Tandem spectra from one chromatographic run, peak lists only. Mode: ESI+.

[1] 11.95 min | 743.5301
{740.506, 74};{737.504, 90};{679.462, 74};{621.420, 77}
{583.395, 40};{563.378, 63};{554.374, 54};{525.354, 73}
{505.336, 60};{496.835, 45};{496.333, 99};{467.815, 51}
{467.313, 100};{447.295, 84};{438.793, 40};{438.290, 95}
{409.271, 94};{389.254, 57};{380.249, 54};{186.127, 39}
{175.136, 46};{117.096, 59}

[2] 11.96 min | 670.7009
{670.704, 100};{667.954, 3};{667.703, 5};{667.453, 9}
{667.201, 5};{627.420, 3};{620.920, 3};{562.378, 4}
{540.359, 3};{533.360, 3};{526.346, 4};{505.333, 3}
{504.328, 3};{496.836, 3};{490.820, 3};{468.315, 3}
{446.289, 3};{432.276, 3};{419.263, 4};{417.266, 4}
{226.957, 4};{175.134, 3}

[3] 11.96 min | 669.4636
{667.951, 20};{667.700, 31};{667.450, 86};{667.198, 76}
{667.113, 24};{666.953, 70};{666.707, 63};{666.457, 91}
{666.207, 100};{665.960, 69};{621.409, 22};{569.382, 16}
{562.369, 18};{555.369, 16};{511.338, 21};{468.302, 20}
{453.295, 17};{438.290, 19};{424.275, 21};{410.262, 17}
{226.955, 55};{158.968, 23}

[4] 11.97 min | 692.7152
{692.718, 100};{690.468, 6};{689.451, 6};{641.424, 6}
{612.415, 5};{583.396, 6};{576.389, 5};{554.376, 6}
{526.342, 5};{525.351, 8};{497.333, 5};{496.842, 6}
{496.332, 9};{489.329, 6};{467.310, 8};{447.291, 7}
{439.286, 6};{438.294, 5};{417.269, 5};{380.246, 5}
{175.138, 6};{117.095, 5}

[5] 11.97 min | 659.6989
{659.696, 100};{657.195, 3};{656.945, 7};{656.692, 15}
{656.443, 14};{656.194, 28};{655.942, 5};{645.432, 3}
{645.190, 4};{584.392, 3};{569.378, 3};{540.867, 4}
{540.359, 5};{525.856, 3};{525.353, 4};{467.315, 3}
{453.296, 4};{447.291, 3};{438.284, 4};{417.267, 3}
{226.952, 4};{115.081, 4}

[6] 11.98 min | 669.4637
{667.707, 17};{667.453, 49};{667.198, 55};{666.956, 38}
{666.711, 55};{666.458, 100};{666.208, 89};{665.960, 46}
{526.355, 20};{519.335, 22};{518.348, 18};{511.333, 23}
{496.329, 18};{489.323, 17};{460.302, 17};{432.270, 20}
{424.276, 18};{226.955, 65};{175.137, 17};{158.969, 32}
{117.096, 33};{87.048, 21}

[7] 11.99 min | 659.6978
{659.698, 100};{656.953, 6};{656.694, 11};{656.446, 15}
{656.197, 17};{569.386, 3};{555.369, 4};{554.374, 5}
{540.359, 4};{525.344, 4};{518.351, 4};{511.340, 4}
{504.327, 3};{482.317, 5};{475.304, 4};{446.293, 5}
{438.285, 3};{417.267, 4};{410.261, 4};{389.249, 3}
{380.251, 4};{175.137, 3}

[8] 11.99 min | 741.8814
{737.503, 78};{679.463, 68};{621.421, 55};{583.395, 47}
{563.378, 42};{554.373, 58};{525.855, 38};{525.354, 93}
{505.336, 59};{496.834, 42};{496.333, 83};{467.813, 46}
{467.313, 91};{447.295, 66};{438.793, 39};{438.291, 100}
{409.269, 87};{389.252, 54};{380.249, 71};{186.128, 38}
{175.137, 48};{117.096, 50}

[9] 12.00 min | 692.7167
{692.717, 100};{690.807, 10};{690.469, 6};{665.444, 9}
{583.392, 6};{554.375, 11};{548.369, 5};{525.856, 6}
{525.357, 8};{520.326, 6};{496.332, 11};{467.313, 8}
{447.297, 6};{439.282, 6};{438.292, 6};{431.284, 10}
{389.250, 6};{380.246, 9};{375.229, 5};{351.226, 5}
{226.954, 7};{175.135, 6}

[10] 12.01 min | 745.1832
{745.183, 100};{737.504, 7};{679.459, 5};{621.420, 4}
{563.379, 4};{554.375, 4};{525.856, 3};{525.353, 6}
{505.337, 5};{496.833, 4};{496.333, 6};{467.813, 4}
{467.312, 8};{447.295, 6};{438.791, 3};{438.290, 8}
{409.771, 3};{409.270, 7};{389.254, 4};{380.249, 4}
{186.129, 3};{117.096, 4}

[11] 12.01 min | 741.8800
{737.505, 77};{679.464, 71};{621.422, 59};{563.379, 51}
{554.374, 54};{525.857, 39};{525.353, 68};{505.336, 59}
{496.835, 40};{496.333, 89};{467.813, 49};{467.312, 100}
{447.296, 72};{438.792, 36};{438.291, 98};{409.270, 72}
{389.254, 54};{380.249, 58};{233.179, 32};{186.128, 35}
{175.137, 40};{117.096, 51}

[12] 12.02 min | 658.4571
{656.940, 24};{656.695, 29};{656.441, 75};{656.192, 100}
{655.940, 42};{605.411, 14};{584.392, 13};{569.877, 13}
{569.378, 14};{554.371, 16};{540.360, 15};{533.357, 14}
{511.339, 15};{496.335, 17};{482.817, 19};{475.302, 18}
{467.309, 18};{446.293, 22};{424.277, 15};{388.248, 15}
{226.953, 24};{117.096, 21}

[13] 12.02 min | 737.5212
{735.458, 35};{679.463, 80};{621.421, 75};{583.399, 33}
{563.379, 67};{554.376, 51};{525.355, 72};{505.339, 90}
{496.334, 76};{467.314, 85};{447.298, 93};{438.290, 100}
{409.272, 75};{389.254, 86};{380.249, 51};{331.211, 32}
{233.179, 63};{226.955, 32};{186.129, 40};{175.137, 69}
{157.126, 32};{117.095, 97}

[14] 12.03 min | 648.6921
{648.690, 100};{647.130, 4};{646.936, 7};{646.432, 13}
{645.937, 12};{645.692, 21};{645.438, 26};{645.183, 37}
{644.925, 5};{547.870, 4};{533.358, 4};{496.325, 5}
{489.829, 4};{489.324, 4};{467.312, 5};{460.299, 4}
{438.292, 4};{431.287, 4};{424.284, 5};{226.957, 4}
{175.140, 6};{158.970, 4}

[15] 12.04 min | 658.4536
{656.937, 24};{656.690, 32};{656.440, 91};{656.189, 100}
{655.933, 50};{569.378, 23};{547.352, 24};{511.344, 25}
{496.328, 31};{467.309, 31};{460.307, 22};{453.299, 22}
{447.288, 24};{446.288, 31};{439.283, 22};{438.285, 34}
{424.272, 26};{417.265, 29};{381.238, 23};{175.135, 25}
{158.969, 24};{117.095, 33}

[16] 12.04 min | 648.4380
{648.439, 100};{646.926, 5};{646.429, 11};{645.932, 7}
{645.684, 12};{645.433, 36};{645.182, 25};{644.928, 23}
{591.392, 4};{583.894, 4};{547.367, 6};{511.335, 4}
{496.329, 5};{467.311, 6};{460.298, 5};{453.295, 6}
{447.291, 3};{438.292, 8};{402.260, 5};{395.255, 4}
{380.245, 5};{99.084, 6}

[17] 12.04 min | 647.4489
{645.934, 13};{645.684, 43};{645.433, 89};{645.185, 100}
{644.935, 62};{634.430, 8};{621.413, 8};{607.406, 7}
{554.376, 8};{525.347, 12};{518.344, 7};{504.324, 8}
{496.328, 10};{468.316, 8};{438.289, 14};{431.279, 9}
{417.257, 10};{415.941, 7};{373.241, 9};{226.956, 7}
{157.125, 12};{117.097, 8}

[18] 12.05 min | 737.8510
{679.457, 64};{621.417, 70};{583.393, 34};{563.375, 55}
{554.372, 44};{525.348, 51};{505.334, 71};{496.329, 71}
{467.812, 32};{467.310, 88};{447.292, 76};{438.289, 100}
{409.268, 78};{389.251, 65};{380.246, 47};{313.200, 29}
{233.178, 49};{186.128, 39};{175.136, 64};{157.127, 38}
{117.095, 78};{99.085, 31}

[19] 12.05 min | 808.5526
{808.552, 100};{760.192, 3};{759.852, 5};{759.521, 6}
{744.839, 4};{737.501, 4};{591.399, 3};{563.375, 3}
{562.371, 3};{504.331, 5};{496.333, 3};{475.809, 3}
{475.303, 4};{463.282, 3};{447.290, 3};{446.290, 4}
{438.289, 3};{417.267, 5};{380.245, 3};{175.136, 4}
{117.095, 4};{99.086, 4}

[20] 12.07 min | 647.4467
{645.931, 21};{645.679, 43};{645.429, 59};{645.180, 100}
{644.926, 55};{637.411, 10};{605.399, 9};{554.873, 12}
{548.356, 13};{547.859, 9};{525.352, 9};{519.343, 10}
{504.325, 9};{496.328, 14};{489.326, 13};{467.306, 14}
{446.282, 9};{438.283, 12};{431.286, 15};{409.268, 11}
{395.252, 9};{117.095, 13}

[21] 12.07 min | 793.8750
{793.876, 100};{745.511, 8};{745.178, 13};{744.846, 15}
{737.500, 4};{554.364, 4};{540.353, 5};{525.355, 4}
{511.331, 4};{496.328, 7};{482.311, 4};{467.810, 4}
{467.307, 5};{453.799, 4};{453.293, 5};{447.292, 3}
{424.276, 4};{409.263, 5};{395.252, 4};{380.248, 4}
{175.136, 4};{117.094, 8}

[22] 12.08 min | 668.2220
{666.706, 59};{666.451, 100};{666.206, 92};{665.954, 57}
{649.185, 28};{648.936, 31};{648.692, 35};{563.366, 30}
{554.374, 29};{525.350, 28};{505.322, 24};{504.322, 25}
{496.830, 26};{496.328, 48};{467.304, 39};{447.283, 34}
{438.284, 28};{431.273, 29};{409.264, 24};{389.245, 29}
{226.951, 39};{158.967, 29}

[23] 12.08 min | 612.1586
{612.163, 100};{591.388, 3};{563.369, 5};{562.882, 4}
{554.874, 5};{525.864, 3};{525.354, 3};{496.338, 4}
{438.279, 4};{409.262, 5};{405.245, 3};{388.240, 4}
{380.244, 5};{226.949, 4};{216.928, 4};{176.068, 3}
{158.968, 5};{157.128, 4}

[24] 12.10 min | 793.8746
{793.876, 100};{745.848, 4};{745.512, 7};{745.179, 13}
{744.847, 11};{737.499, 5};{679.456, 4};{540.352, 4}
{525.353, 4};{511.341, 5};{496.327, 4};{482.312, 4}
{453.295, 7};{447.294, 5};{438.287, 5};{424.772, 4}
{424.273, 5};{419.259, 4};{395.253, 5};{366.229, 4}
{157.125, 4};{117.094, 6}

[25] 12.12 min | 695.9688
{695.970, 100};{693.725, 7};{693.461, 25};{693.215, 43}
{692.963, 71};{692.711, 67};{692.464, 62};{681.962, 13}
{681.704, 11};{681.454, 17};{642.437, 8};{613.405, 6}
{584.883, 7};{526.342, 8};{496.331, 9};{467.305, 8}
{447.293, 9};{389.249, 6};{226.953, 15};{175.136, 9}
{157.126, 9};{117.095, 10}

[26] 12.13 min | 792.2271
{745.510, 50};{745.182, 100};{744.845, 54};{737.504, 38}
{679.456, 47};{583.393, 42};{511.337, 59};{496.327, 45}
{482.312, 38};{477.302, 39};{467.309, 45};{453.293, 52}
{447.295, 44};{438.294, 45};{424.274, 53};{395.253, 40}
{380.248, 39};{186.128, 38};{175.135, 46};{172.111, 36}
{157.126, 42};{117.095, 91}

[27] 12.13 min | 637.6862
{637.684, 100};{635.398, 9};{634.931, 9};{634.679, 19}
{634.424, 25};{634.176, 19};{612.417, 5};{583.394, 6}
{554.369, 5};{525.352, 6};{511.328, 4};{496.836, 4}
{496.324, 8};{487.317, 5};{467.810, 7};{467.312, 6}
{453.288, 4};{438.287, 9};{409.265, 7};{226.953, 15}
{158.968, 7};{115.079, 4}

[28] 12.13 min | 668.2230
{666.709, 53};{666.459, 76};{666.208, 100};{665.959, 68}
{648.936, 61};{648.685, 66};{648.445, 34};{639.393, 37}
{621.408, 44};{612.411, 42};{583.395, 50};{563.357, 40}
{554.369, 35};{525.347, 49};{496.332, 49};{467.310, 54}
{447.290, 39};{438.290, 51};{409.268, 67};{389.245, 36}
{380.248, 55};{226.953, 50}

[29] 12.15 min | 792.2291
{745.529, 42};{745.182, 94};{744.850, 56};{737.507, 67}
{621.424, 46};{598.398, 43};{540.357, 50};{525.348, 44}
{511.336, 59};{505.342, 47};{496.332, 56};{482.317, 65}
{467.315, 59};{453.297, 50};{447.294, 50};{438.293, 57}
{424.274, 51};{409.271, 59};{395.253, 49};{175.137, 92}
{157.127, 57};{117.095, 100}

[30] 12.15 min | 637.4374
{637.433, 100};{635.404, 10};{634.933, 9};{634.683, 12}
{634.427, 20};{634.177, 21};{633.926, 11};{612.426, 5}
{583.392, 7};{563.374, 6};{554.372, 7};{525.352, 10}
{496.336, 7};{467.308, 6};{447.291, 6};{438.289, 9}
{409.773, 9};{409.268, 6};{389.250, 7};{226.954, 15}
{117.096, 6};{87.051, 7}

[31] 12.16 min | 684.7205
{684.717, 55};{682.959, 5};{682.714, 9};{682.462, 25}
{682.209, 50};{681.961, 60};{681.709, 100};{681.457, 58}
{681.209, 6};{671.458, 7};{671.206, 6};{670.954, 14}
{670.703, 10};{670.458, 9};{591.385, 6};{533.344, 5}
{525.853, 6};{447.289, 5};{438.285, 6};{405.252, 6}
{389.248, 6};{117.095, 5}

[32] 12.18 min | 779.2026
{779.205, 100};{760.188, 5};{759.851, 5};{759.521, 5}
{737.507, 5};{679.461, 5};{563.372, 5};{547.364, 5}
{525.349, 5};{496.330, 6};{489.323, 7};{467.307, 5}
{460.300, 6};{447.295, 7};{438.292, 8};{433.278, 6}
{409.269, 6};{402.262, 5};{389.251, 5};{380.248, 4}
{175.137, 5};{117.096, 9}

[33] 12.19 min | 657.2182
{653.408, 49};{628.408, 50};{621.417, 43};{570.375, 66}
{554.874, 43};{554.371, 74};{541.354, 54};{525.356, 92}
{496.833, 50};{496.327, 53};{489.322, 48};{467.311, 100}
{460.299, 52};{447.298, 47};{438.292, 62};{431.282, 67}
{425.266, 51};{409.268, 63};{389.255, 56};{380.247, 49}
{175.136, 51};{117.096, 66}

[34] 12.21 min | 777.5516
{774.870, 67};{774.531, 89};{774.197, 57};{737.501, 51}
{679.458, 71};{607.405, 54};{563.378, 50};{554.370, 60}
{547.368, 54};{525.351, 88};{496.332, 59};{489.322, 83}
{467.311, 57};{460.303, 82};{447.291, 65};{438.287, 88}
{431.281, 61};{380.247, 62};{233.179, 53};{175.137, 51}
{117.095, 100};{99.084, 51}

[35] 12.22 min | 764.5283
{764.528, 100};{760.860, 7};{746.179, 5};{745.852, 10}
{745.516, 22};{745.182, 34};{744.845, 31};{737.503, 7}
{679.461, 6};{583.392, 5};{554.369, 5};{525.352, 7}
{505.335, 7};{496.833, 6};{496.330, 10};{467.813, 6}
{467.310, 11};{447.294, 7};{438.291, 8};{409.269, 13}
{380.248, 7};{117.094, 6}

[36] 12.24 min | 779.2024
{779.202, 100};{777.013, 5};{776.774, 4};{759.521, 4}
{737.501, 4};{518.844, 4};{518.340, 3};{505.334, 4}
{496.328, 5};{491.317, 4};{489.825, 4};{489.320, 5}
{467.308, 6};{460.298, 5};{447.290, 5};{438.289, 5}
{431.283, 4};{409.266, 4};{175.136, 5};{157.125, 3}
{117.094, 7};{99.083, 4}

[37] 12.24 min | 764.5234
{764.526, 100};{760.855, 5};{746.186, 5};{745.852, 13}
{745.515, 22};{745.178, 33};{744.847, 30};{737.495, 8}
{679.453, 5};{563.375, 5};{554.369, 7};{525.352, 8}
{496.835, 5};{496.329, 5};{467.311, 9};{447.292, 7}
{438.792, 5};{438.289, 8};{409.269, 6};{380.251, 7}
{175.136, 5};{117.095, 5}

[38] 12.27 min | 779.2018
{779.203, 100};{777.276, 4};{776.775, 5};{776.515, 4}
{759.524, 4};{723.488, 5};{679.457, 4};{547.364, 4}
{505.336, 3};{496.327, 6};{489.329, 4};{467.310, 6}
{460.301, 4};{447.295, 4};{438.290, 4};{431.279, 4}
{409.269, 6};{389.254, 4};{351.227, 3};{175.136, 4}
{157.124, 3};{117.095, 4}

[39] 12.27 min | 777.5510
{774.860, 45};{774.522, 75};{774.198, 100};{759.852, 42}
{737.500, 52};{723.478, 49};{665.443, 44};{621.423, 46}
{549.360, 43};{547.364, 40};{518.844, 40};{518.350, 36}
{496.332, 58};{491.321, 36};{489.324, 68};{467.318, 42}
{438.291, 50};{373.241, 35};{186.127, 46};{175.137, 49}
{157.126, 35};{117.094, 79}

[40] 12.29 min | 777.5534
{775.520, 79};{774.529, 50};{774.208, 49};{737.506, 42}
{679.467, 49};{563.392, 43};{547.361, 50};{518.843, 49}
{505.337, 53};{496.334, 61};{467.306, 43};{438.284, 100}
{431.281, 87};{409.270, 71};{402.261, 58};{389.259, 85}
{380.250, 63};{226.952, 41};{175.138, 51};{117.096, 65}
{115.080, 41};{108.090, 39}

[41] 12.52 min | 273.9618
{266.918, 7};{250.945, 10};{248.907, 6};{238.924, 10}
{234.957, 17};{232.935, 6};{228.966, 11};{228.941, 11}
{212.949, 6};{210.957, 9};{210.929, 52};{192.918, 91}
{186.941, 5};{182.933, 15};{176.946, 12};{174.906, 100}
{164.921, 14};{158.934, 13};{156.897, 29};{146.912, 13}
{128.901, 13};{84.966, 68}

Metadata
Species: Mus musculus
Instrument: impact
Run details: health: Chagas disease (infected); infection phase: post; extract: 50% methanol; time: day 90 post-infection; latitude and longitude as deposited: 32.84 N, 117.26 W; treatment: Trypanosoma cruzi infection (CL+Luc); material: feces; method: LC-MS C18 positive ESI, maXis Impact
